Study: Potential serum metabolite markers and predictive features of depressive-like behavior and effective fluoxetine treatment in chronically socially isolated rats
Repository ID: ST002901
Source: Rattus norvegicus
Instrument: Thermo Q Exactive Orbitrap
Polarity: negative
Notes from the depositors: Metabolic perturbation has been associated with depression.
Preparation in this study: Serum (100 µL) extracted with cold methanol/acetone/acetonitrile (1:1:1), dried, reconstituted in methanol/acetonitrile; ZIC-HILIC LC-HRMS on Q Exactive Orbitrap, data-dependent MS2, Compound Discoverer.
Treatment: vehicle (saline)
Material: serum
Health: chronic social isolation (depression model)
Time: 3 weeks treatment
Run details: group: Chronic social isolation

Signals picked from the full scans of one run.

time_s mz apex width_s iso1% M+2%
500 830.5919 1.8e6 10 44 14
504 802.5620 9.0e6 13 47 22
504 155.0109 6.9e5 23 5 -
507 194.1040 1.2e7 13 8 1
507 164.0728 8.4e6 10 10 -
507 91.0043 1.3e6 37 - -
507 174.0997 1.2e6 10 - -
507 313.0565 9.0e5 13 15 -
507 344.1350 7.3e5 10 - -
510 89.0250 4.1e7 36 - -
510 818.5555 1.3e6 13 51 16
510 112.9870 9.3e5 27 - -
510 778.5608 9.0e5 13 47 12
510 92.0351 7.1e5 30 - -
510 71.0139 6.1e5 13 3 -
514 269.0877 1.5e6 13 9 -
517 130.0885 4.5e6 10 6 -
517 215.0334 4.3e6 13 6 31
517 61.9882 2.3e6 13 - -
517 105.0205 2.1e6 13 4 -
517 149.0465 1.1e6 23 - -
517 242.0520 1.0e6 13 - -
517 119.0362 9.6e5 13 3 -
517 145.0153 8.1e5 10 - -
517 71.0139 7.3e5 36 3 -
517 329.0923 5.8e5 13 - -
520 114.0321 7.1e6 13 - -
520 158.0410 3.2e6 13 - -
520 97.0052 1.9e6 13 - -
520 135.0311 1.2e6 26 4 -
520 112.0530 1.1e6 13 - -
520 158.0347 9.6e5 13 - -
520 175.0255 6.1e5 20 - -
527 89.0250 4.1e7 10 - -
527 272.0889 2.2e7 10 11 -
527 226.0838 1.0e7 10 10 -
527 112.9870 8.9e5 29 - -
530 857.6752 5.9e5 13 54 24
533 89.0250 4.0e7 36 - -
533 91.0043 1.3e6 33 - -
